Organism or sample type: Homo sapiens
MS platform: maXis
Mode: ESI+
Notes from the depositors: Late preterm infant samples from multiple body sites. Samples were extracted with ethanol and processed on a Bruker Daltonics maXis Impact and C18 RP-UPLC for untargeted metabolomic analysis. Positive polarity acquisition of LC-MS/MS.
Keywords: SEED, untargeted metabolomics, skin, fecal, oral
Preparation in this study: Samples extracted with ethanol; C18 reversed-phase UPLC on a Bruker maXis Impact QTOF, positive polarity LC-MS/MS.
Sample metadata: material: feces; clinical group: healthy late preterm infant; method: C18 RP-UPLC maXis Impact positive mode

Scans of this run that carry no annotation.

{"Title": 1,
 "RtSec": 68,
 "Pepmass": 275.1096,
 "peaks": [[275.109,100],[259.114,17],[217.104,24],[215.024,5],[207.052,5],[199.061,5],[179.070,6],[149.062,5],[141.091,6],[105.031,7]]}

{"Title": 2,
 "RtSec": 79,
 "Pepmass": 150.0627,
 "peaks": [[150.065,3],[106.046,5],[105.036,100],[103.054,6],[99.005,3],[95.050,38],[77.040,27]]}

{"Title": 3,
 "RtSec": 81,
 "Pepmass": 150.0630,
 "peaks": [[150.064,2],[107.052,3],[106.039,8],[105.035,100],[96.053,2],[95.050,27],[78.044,3],[77.040,23]]}

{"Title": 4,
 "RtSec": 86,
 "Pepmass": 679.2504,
 "peaks": [[622.034,2],[367.139,4],[366.139,22],[365.135,100],[338.105,12],[337.103,50],[243.095,1],[139.040,3]]}

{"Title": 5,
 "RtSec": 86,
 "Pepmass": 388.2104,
 "peaks": [[356.187,5],[355.186,29],[307.164,24],[303.081,4],[242.101,9],[233.078,17],[231.142,7],[230.137,100],[229.152,5],[225.107,6],[215.021,6],[212.128,19],[197.129,6],[194.119,4],[170.081,6],[168.100,6],[164.106,10],[151.041,6],[149.062,5],[128.107,5],[116.069,6],[105.031,4]]}

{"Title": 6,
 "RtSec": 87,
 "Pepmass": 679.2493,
 "peaks": [[391.087,2],[367.149,2],[366.139,28],[365.135,100],[365.084,5],[339.111,2],[338.109,10],[337.104,50],[164.076,2],[163.079,2],[139.039,3]]}

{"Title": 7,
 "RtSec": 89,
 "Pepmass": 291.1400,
 "peaks": [[291.140,16],[274.074,4],[261.115,5],[260.114,7],[260.051,9],[259.114,100],[259.047,58],[217.074,5],[217.030,5],[216.029,35],[203.057,8],[202.050,5],[193.038,5],[188.035,6],[148.038,5],[139.039,8]]}

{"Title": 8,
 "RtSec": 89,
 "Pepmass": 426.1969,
 "peaks": [[293.161,5],[291.085,8],[226.109,7],[225.109,46],[224.098,4],[223.093,21],[208.066,3],[207.065,11],[181.079,8],[180.987,7],[180.076,100],[165.055,4],[152.994,3],[147.043,7],[141.044,3],[140.045,5],[139.039,41],[134.071,16],[127.039,3],[124.048,2],[123.045,12],[105.035,3]]}

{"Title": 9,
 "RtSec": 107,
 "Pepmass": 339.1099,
 "peaks": [[337.104,100],[215.023,6],[181.048,12],[169.049,14],[163.073,24],[141.053,6],[126.030,5],[105.034,25]]}

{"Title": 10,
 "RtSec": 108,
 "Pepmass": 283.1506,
 "peaks": [[283.150,100],[265.137,33],[215.021,9],[197.014,11],[169.049,7],[147.084,4],[141.055,8],[139.039,8],[105.037,5],[97.066,6]]}

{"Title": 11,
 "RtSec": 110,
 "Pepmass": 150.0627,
 "peaks": [[109.052,2],[106.040,6],[105.034,100],[96.053,3],[95.050,28],[77.039,19]]}

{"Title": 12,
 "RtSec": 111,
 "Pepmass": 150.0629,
 "peaks": [[109.051,3],[106.041,4],[105.036,100],[95.049,40],[78.045,3],[77.039,18]]}

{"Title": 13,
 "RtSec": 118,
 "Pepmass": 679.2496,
 "peaks": [[513.135,2],[483.161,2],[467.186,5],[367.139,4],[366.140,19],[365.135,100],[359.103,1],[338.107,13],[337.104,61],[235.048,2]]}

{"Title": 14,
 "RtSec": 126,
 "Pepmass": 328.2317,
 "peaks": [[283.177,12],[195.124,5],[177.112,11],[149.059,100],[133.085,31],[105.034,49],[89.061,14]]}

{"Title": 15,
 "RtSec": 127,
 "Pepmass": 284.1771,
 "peaks": [[267.164,7],[265.141,8],[235.046,6],[233.070,6],[221.171,6],[217.039,12],[215.022,7],[179.009,5],[165.092,5],[133.086,36],[105.033,5],[90.065,6],[89.061,100]]}

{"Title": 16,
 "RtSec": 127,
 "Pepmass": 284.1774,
 "peaks": [[267.159,5],[265.143,6],[253.088,6],[235.048,10],[221.164,7],[217.034,9],[215.022,6],[177.114,8],[161.059,5],[134.096,6],[133.085,23],[107.090,5],[107.071,5],[105.034,8],[90.062,7],[89.061,100]]}

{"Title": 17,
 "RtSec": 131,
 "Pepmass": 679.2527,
 "peaks": [[366.137,27],[365.135,100],[338.105,11],[337.103,56],[137.060,3]]}

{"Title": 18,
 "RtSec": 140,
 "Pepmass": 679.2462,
 "peaks": [[622.031,2],[367.140,5],[366.140,25],[365.134,100],[365.031,2],[338.106,13],[337.104,57],[243.100,2],[185.079,5]]}

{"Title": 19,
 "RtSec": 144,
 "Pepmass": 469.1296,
 "peaks": [[469.131,100],[408.132,5],[407.129,18],[329.083,5],[325.087,9],[283.149,47],[283.106,5],[281.138,23],[281.098,6],[261.109,11],[255.117,6],[251.123,5],[245.089,5],[233.076,7],[209.079,12],[209.046,5],[201.043,6],[185.081,9]]}

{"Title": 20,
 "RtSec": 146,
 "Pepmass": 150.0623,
 "peaks": [[123.082,4],[106.038,11],[105.073,3],[105.035,100],[96.053,3],[95.049,33],[77.041,24]]}

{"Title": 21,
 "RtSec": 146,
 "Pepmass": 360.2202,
 "peaks": [[303.141,5],[231.076,5],[181.051,9],[168.073,7],[167.069,78],[164.077,10],[163.074,100],[131.068,5],[129.056,8],[123.043,7],[113.058,5],[106.035,6],[105.034,98],[89.063,9],[87.044,20]]}

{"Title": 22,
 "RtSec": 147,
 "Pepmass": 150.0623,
 "peaks": [[107.048,4],[106.038,8],[105.035,100],[95.049,28],[77.040,21]]}

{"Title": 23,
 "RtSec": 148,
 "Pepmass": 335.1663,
 "peaks": [[304.141,9],[303.140,100],[245.007,5],[167.070,5],[166.975,4],[160.074,7],[151.064,5],[150.063,45],[149.060,94],[137.057,6],[106.034,9],[105.033,31],[86.098,4]]}

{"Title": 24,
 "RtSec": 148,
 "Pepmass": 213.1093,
 "peaks": [[197.012,4],[193.133,7],[168.080,4],[167.069,17],[150.062,9],[149.059,47],[123.080,5],[109.064,4],[107.051,7],[106.038,7],[105.034,100],[96.066,5],[95.049,17],[91.057,3],[77.040,4]]}

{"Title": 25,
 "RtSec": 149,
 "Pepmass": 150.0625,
 "peaks": [[107.049,13],[106.046,6],[105.035,100],[96.054,3],[95.049,32],[77.039,31]]}

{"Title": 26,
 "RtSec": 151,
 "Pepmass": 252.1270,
 "peaks": [[252.129,100],[237.157,90],[221.043,37],[219.148,56],[205.053,36],[191.153,79],[146.994,40],[108.066,35],[105.032,67],[91.054,75],[84.082,34]]}

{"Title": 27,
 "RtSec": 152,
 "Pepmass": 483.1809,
 "peaks": [[483.181,100],[481.165,34],[351.142,4],[317.080,5],[303.082,11],[285.059,3],[267.110,3],[265.097,3],[252.125,4],[251.124,15],[251.093,4],[241.141,3],[229.075,3],[213.122,4],[209.081,3],[197.078,6],[185.078,6],[168.075,3],[165.054,3],[153.127,17],[151.037,7],[123.044,3]]}

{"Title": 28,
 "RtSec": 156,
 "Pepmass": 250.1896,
 "peaks": [[215.020,27],[191.070,19],[160.994,20],[151.074,24],[145.103,27],[144.055,21],[129.071,25],[123.116,65],[116.106,100],[107.050,22],[102.091,60],[93.072,25],[84.080,23],[81.070,39]]}

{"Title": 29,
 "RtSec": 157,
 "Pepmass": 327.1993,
 "peaks": [[325.163,9],[309.179,3],[308.152,2],[307.152,3],[281.149,2],[263.135,2],[239.139,10],[223.142,2],[221.125,8],[219.056,2],[183.111,8],[177.112,13],[163.125,2],[134.087,2],[133.085,54],[116.071,6],[107.068,5],[99.045,2],[90.060,3],[89.060,100],[87.046,2],[72.083,2]]}

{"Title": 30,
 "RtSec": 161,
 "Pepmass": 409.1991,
 "peaks": [[409.202,100],[407.185,2],[393.194,3],[392.196,16],[391.192,86],[391.115,2],[261.064,2],[243.053,2],[241.135,1],[225.108,3],[217.074,1],[199.062,1],[141.090,1]]}

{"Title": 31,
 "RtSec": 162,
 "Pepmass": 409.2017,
 "peaks": [[409.202,100],[407.189,4],[393.199,3],[393.168,1],[392.196,14],[391.192,94],[261.063,2],[243.049,1],[225.111,1],[209.078,1],[167.070,1],[116.069,1]]}

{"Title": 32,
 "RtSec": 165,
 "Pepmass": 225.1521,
 "peaks": [[208.150,9],[207.148,100],[181.047,3],[180.157,4],[179.154,33],[165.138,2],[151.121,2],[149.096,2],[149.060,2],[147.079,1],[137.108,3],[136.100,3],[135.090,1],[123.086,4],[119.084,1],[110.083,4],[109.076,13],[97.073,2],[96.068,26],[95.085,3],[95.060,13],[91.055,2]]}

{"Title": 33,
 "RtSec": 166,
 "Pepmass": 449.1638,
 "peaks": [[447.180,6],[317.100,5],[281.087,3],[261.107,3],[257.095,4],[253.095,5],[245.076,3],[235.092,3],[233.076,3],[230.099,16],[229.096,100],[211.082,3],[188.070,15],[185.078,11],[184.075,91],[183.090,29],[165.054,11],[159.093,3],[156.079,5],[146.059,5],[130.065,16],[127.039,6]]}

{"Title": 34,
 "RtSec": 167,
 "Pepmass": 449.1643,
 "peaks": [[447.186,4],[317.105,7],[281.090,6],[261.108,6],[257.086,4],[233.075,6],[230.100,15],[229.096,100],[221.094,4],[196.072,5],[188.070,13],[185.104,4],[185.077,14],[184.075,90],[183.091,27],[165.054,13],[159.090,4],[156.082,5],[151.037,4],[149.057,4],[146.059,6],[130.064,26]]}

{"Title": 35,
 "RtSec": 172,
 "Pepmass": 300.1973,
 "peaks": [[250.153,12],[245.148,35],[242.137,10],[227.137,23],[216.122,91],[203.108,10],[202.105,100],[184.131,6],[169.097,10],[162.075,11],[159.065,57],[156.101,7],[145.048,59],[143.094,89],[140.142,8],[123.117,42],[115.039,26],[102.092,27],[99.044,30],[85.065,9],[84.082,17],[81.071,14]]}

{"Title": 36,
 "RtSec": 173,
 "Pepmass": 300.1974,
 "peaks": [[263.173,8],[245.147,35],[242.137,9],[227.137,23],[216.121,84],[203.108,13],[202.106,88],[162.076,15],[159.065,62],[156.100,9],[145.049,59],[144.064,9],[143.094,100],[140.141,9],[126.054,12],[123.117,34],[115.038,23],[102.091,23],[99.045,41],[85.065,12],[84.082,19],[81.071,21]]}

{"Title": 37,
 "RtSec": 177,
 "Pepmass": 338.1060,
 "peaks": [[338.105,42],[318.180,10],[272.090,25],[229.158,10],[209.091,21],[181.096,100],[175.119,17],[159.066,10],[146.060,10],[135.081,11],[132.080,11],[123.043,10],[105.034,17],[84.046,13],[70.066,30]]}

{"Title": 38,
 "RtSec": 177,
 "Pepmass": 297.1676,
 "peaks": [[297.168,100],[295.154,19],[295.117,14],[279.167,56],[262.162,10],[261.157,38],[237.031,12],[233.164,22],[225.091,9],[215.019,11],[207.073,10],[181.049,8],[173.097,7],[165.098,10],[149.058,13],[145.100,8],[143.092,9],[137.107,11],[135.079,9],[135.045,12],[123.081,8],[105.033,10]]}

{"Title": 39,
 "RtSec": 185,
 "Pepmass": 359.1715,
 "peaks": [[359.170,5],[253.092,4],[236.087,12],[235.083,100],[233.067,34],[218.076,6],[217.073,78],[215.057,14],[213.121,4],[200.066,3],[199.062,28],[197.076,3],[197.047,3],[181.051,8],[164.077,3],[163.074,39],[156.101,3],[139.078,3],[137.060,3],[120.080,3],[106.039,3],[105.033,30]]}

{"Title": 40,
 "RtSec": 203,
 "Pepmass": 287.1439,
 "peaks": [[287.143,100],[271.121,9],[257.101,9],[215.123,60],[209.152,23],[189.124,7],[181.050,10],[163.110,7],[160.073,7],[151.110,13],[149.132,8],[147.114,9],[147.042,7],[133.098,11],[131.085,9],[123.116,7],[123.081,16],[121.065,7],[119.084,8],[111.082,9],[109.101,24],[97.065,9]]}

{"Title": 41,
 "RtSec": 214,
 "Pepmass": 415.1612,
 "peaks": [[415.162,6],[413.215,2],[281.088,7],[264.082,9],[263.078,100],[247.068,2],[246.072,12],[245.067,91],[233.079,2],[228.061,2],[227.057,23],[225.109,1],[217.083,1],[209.048,4],[207.052,1],[189.044,4],[181.051,2],[149.094,1],[133.100,2],[125.060,1],[93.071,1],[86.097,1]]}

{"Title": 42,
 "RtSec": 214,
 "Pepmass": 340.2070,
 "peaks": [[338.165,12],[338.104,16],[321.164,8],[267.156,9],[263.080,18],[245.067,17],[181.047,50],[163.074,100],[162.066,15],[159.081,7],[153.092,9],[149.094,9],[140.047,9],[133.086,13],[123.080,9],[107.086,7],[105.071,9],[105.033,85],[95.050,8],[89.060,12],[79.056,7],[73.029,7]]}

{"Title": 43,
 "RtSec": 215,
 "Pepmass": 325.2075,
 "peaks": [[325.209,100],[323.181,12],[323.140,6],[308.202,22],[307.200,93],[306.204,8],[288.194,3],[279.205,8],[261.039,3],[211.141,12],[193.132,34],[181.044,3],[179.112,3],[165.136,8],[163.073,6],[153.090,3],[137.095,4],[137.060,7],[109.067,4],[107.087,6],[99.043,3],[95.050,3]]}

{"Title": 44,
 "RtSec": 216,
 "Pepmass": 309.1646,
 "peaks": [[309.163,51],[307.149,100],[291.151,2],[289.136,7],[263.079,3],[180.987,3],[163.114,2],[159.115,2],[153.049,2],[149.095,3],[149.059,2],[137.096,2],[135.079,4],[133.100,4],[133.029,3],[125.058,3],[119.084,3],[109.064,4],[101.060,2],[99.043,3],[95.085,2],[79.054,3]]}

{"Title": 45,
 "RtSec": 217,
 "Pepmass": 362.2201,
 "peaks": [[362.217,24],[345.178,16],[245.067,10],[189.112,10],[172.134,13],[164.078,21],[163.074,89],[153.089,10],[139.110,11],[137.058,14],[133.084,60],[125.098,9],[119.084,9],[109.064,13],[106.036,12],[105.033,89],[93.069,15],[90.064,8],[89.060,100],[87.043,13],[73.029,24],[58.044,10]]}

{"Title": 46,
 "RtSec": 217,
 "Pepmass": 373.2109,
 "peaks": [[311.089,24],[285.107,15],[283.091,25],[270.087,14],[253.087,15],[221.080,20],[187.071,17],[179.070,19],[177.108,19],[170.056,42],[161.058,21],[153.052,27],[151.074,16],[151.039,16],[149.059,59],[137.059,38],[133.085,78],[125.059,14],[124.082,19],[123.079,16],[89.060,100],[87.045,20]]}

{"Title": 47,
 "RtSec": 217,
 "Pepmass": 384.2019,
 "peaks": [[384.204,100],[382.193,39],[381.689,33],[381.222,24],[381.188,19],[365.193,27],[267.117,19],[251.083,25],[249.105,14],[231.089,13],[207.056,21],[205.128,56],[183.149,14],[178.116,14],[163.110,26],[135.077,14],[133.085,18],[113.057,16],[107.085,13],[105.072,13],[89.060,26],[87.046,19]]}

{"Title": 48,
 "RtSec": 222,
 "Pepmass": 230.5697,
 "peaks": [[216.024,6],[215.021,74],[198.013,4],[197.010,47],[184.003,2],[181.036,3],[180.004,2],[179.000,27],[163.026,6],[160.990,12],[151.063,1],[150.062,9],[149.058,55],[145.015,2],[137.010,1],[119.001,2],[116.999,2],[106.037,10],[105.033,100],[100.990,2],[95.049,11],[77.039,7]]}

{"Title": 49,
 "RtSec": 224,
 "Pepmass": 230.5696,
 "peaks": [[219.014,2],[216.024,7],[215.020,73],[202.011,1],[198.014,5],[197.010,48],[181.037,3],[180.004,3],[179.000,26],[163.026,4],[160.990,11],[150.061,6],[149.058,49],[145.016,2],[119.001,2],[117.001,3],[106.037,9],[105.033,100],[100.993,2],[95.049,11],[77.039,6],[56.968,1]]}

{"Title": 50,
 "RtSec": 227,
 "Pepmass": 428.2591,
 "peaks": [[426.249,13],[426.206,10],[425.251,15],[425.210,11],[273.070,12],[247.084,7],[233.077,75],[229.047,13],[207.098,12],[177.111,25],[151.039,8],[149.059,10],[134.088,8],[133.085,70],[124.080,23],[105.032,30],[103.039,7],[102.068,33],[89.060,100],[87.043,18],[80.055,22],[73.029,24]]}

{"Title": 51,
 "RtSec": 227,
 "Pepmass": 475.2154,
 "peaks": [[297.147,8],[279.137,8],[268.123,3],[267.154,13],[267.118,35],[265.138,13],[263.122,9],[257.089,4],[237.086,4],[233.076,17],[230.098,14],[229.095,100],[213.119,4],[188.069,10],[185.077,9],[184.074,52],[183.090,21],[159.088,4],[156.080,5],[151.038,17],[146.059,4],[130.063,11]]}

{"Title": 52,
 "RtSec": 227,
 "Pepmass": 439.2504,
 "peaks": [[437.246,11],[319.103,2],[301.092,3],[283.023,4],[247.086,2],[238.997,3],[234.079,3],[233.076,100],[232.104,2],[231.097,12],[181.049,7],[177.110,5],[150.985,2],[149.058,3],[134.087,1],[133.085,17],[124.081,2],[105.033,3],[102.067,2],[89.059,14],[87.045,2],[73.030,2]]}

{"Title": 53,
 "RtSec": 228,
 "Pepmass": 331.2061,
 "peaks": [[331.206,100],[329.190,2],[283.107,1],[273.166,1],[255.110,4],[227.115,1],[151.037,1],[150.061,1],[149.058,13],[105.033,4]]}

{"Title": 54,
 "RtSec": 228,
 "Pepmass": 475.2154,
 "peaks": [[473.258,4],[472.755,11],[472.256,18],[297.153,3],[279.139,4],[267.153,7],[267.118,24],[265.138,12],[263.124,5],[257.090,6],[233.076,13],[230.099,13],[229.095,100],[213.120,3],[188.069,9],[185.078,7],[184.074,55],[183.090,19],[156.079,4],[151.037,5],[146.059,3],[130.065,12]]}

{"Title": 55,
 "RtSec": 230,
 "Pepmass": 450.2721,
 "peaks": [[447.735,9],[447.231,12],[301.094,14],[275.077,24],[267.052,9],[261.098,9],[257.070,15],[247.084,10],[237.108,14],[233.073,21],[177.110,30],[167.068,10],[165.092,9],[133.084,71],[124.080,13],[105.033,9],[102.068,35],[89.060,100],[87.043,12],[80.055,30],[73.030,33],[58.044,8]]}

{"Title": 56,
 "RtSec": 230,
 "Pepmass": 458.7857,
 "peaks": [[457.236,14],[349.212,7],[301.094,11],[263.075,19],[251.161,42],[249.145,8],[249.108,10],[247.092,8],[233.077,50],[232.070,8],[181.050,18],[178.115,8],[177.110,26],[149.060,15],[144.077,7],[134.087,8],[133.085,100],[124.080,13],[102.066,12],[89.060,95],[87.045,16],[73.029,10]]}

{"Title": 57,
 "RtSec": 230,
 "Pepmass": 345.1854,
 "peaks": [[345.185,84],[343.168,3],[274.169,13],[273.164,100],[271.148,6],[247.083,2],[181.048,10],[165.089,2],[164.078,4],[163.073,31],[153.090,4],[149.059,3],[137.093,2],[135.079,3],[125.095,3],[125.058,2],[109.101,2],[107.085,2],[106.036,3],[105.033,37],[95.049,3],[93.070,3]]}

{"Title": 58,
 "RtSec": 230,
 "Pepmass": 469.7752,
 "peaks": [[468.253,34],[467.258,99],[467.221,43],[449.250,16],[301.093,22],[275.081,20],[261.108,33],[251.077,22],[233.077,28],[229.097,19],[215.081,15],[196.088,15],[184.074,18],[181.048,16],[177.110,53],[170.058,20],[151.038,20],[144.076,37],[133.085,100],[131.083,23],[116.071,15],[89.060,75]]}

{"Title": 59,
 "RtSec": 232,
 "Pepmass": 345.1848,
 "peaks": [[345.185,85],[343.171,5],[315.081,5],[274.169,12],[273.164,100],[271.150,9],[229.088,4],[181.048,14],[179.069,6],[167.104,4],[164.078,5],[163.111,5],[163.074,63],[153.090,5],[149.094,5],[135.115,4],[131.084,4],[119.086,5],[107.085,5],[106.037,4],[105.033,74],[95.084,4]]}

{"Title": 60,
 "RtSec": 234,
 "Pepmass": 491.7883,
 "peaks": [[490.264,27],[489.262,71],[315.231,12],[303.139,67],[301.098,17],[285.063,14],[283.150,24],[281.164,19],[279.152,17],[267.149,12],[251.078,11],[233.074,22],[221.133,15],[215.019,18],[177.112,50],[146.094,14],[144.074,12],[133.084,100],[124.080,12],[102.069,13],[89.060,69],[87.045,17]]}

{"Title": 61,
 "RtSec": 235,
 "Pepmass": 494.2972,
 "peaks": [[492.267,10],[491.255,17],[285.063,16],[283.149,14],[281.131,14],[267.155,14],[267.051,9],[233.076,18],[215.022,11],[197.011,8],[181.047,14],[177.111,30],[155.098,13],[151.038,15],[133.085,100],[124.080,22],[111.073,12],[102.068,34],[89.060,89],[87.042,19],[80.053,9],[73.030,25]]}

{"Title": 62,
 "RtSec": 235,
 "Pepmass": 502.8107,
 "peaks": [[501.252,15],[313.060,10],[311.079,8],[293.169,8],[293.132,10],[285.064,9],[277.101,13],[267.055,9],[233.077,14],[221.135,12],[181.048,13],[177.111,39],[155.103,9],[146.093,9],[144.077,14],[134.088,9],[133.085,100],[124.081,12],[102.068,19],[89.060,71],[87.045,7],[80.056,14]]}

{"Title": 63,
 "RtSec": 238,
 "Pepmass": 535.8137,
 "peaks": [[534.289,19],[533.287,41],[347.164,21],[337.103,24],[335.146,10],[325.159,13],[325.124,29],[323.143,14],[309.173,10],[283.171,9],[277.093,12],[233.077,11],[221.135,12],[177.110,45],[166.089,13],[147.117,10],[146.093,13],[144.076,25],[133.085,100],[124.080,11],[102.067,10],[89.060,54]]}
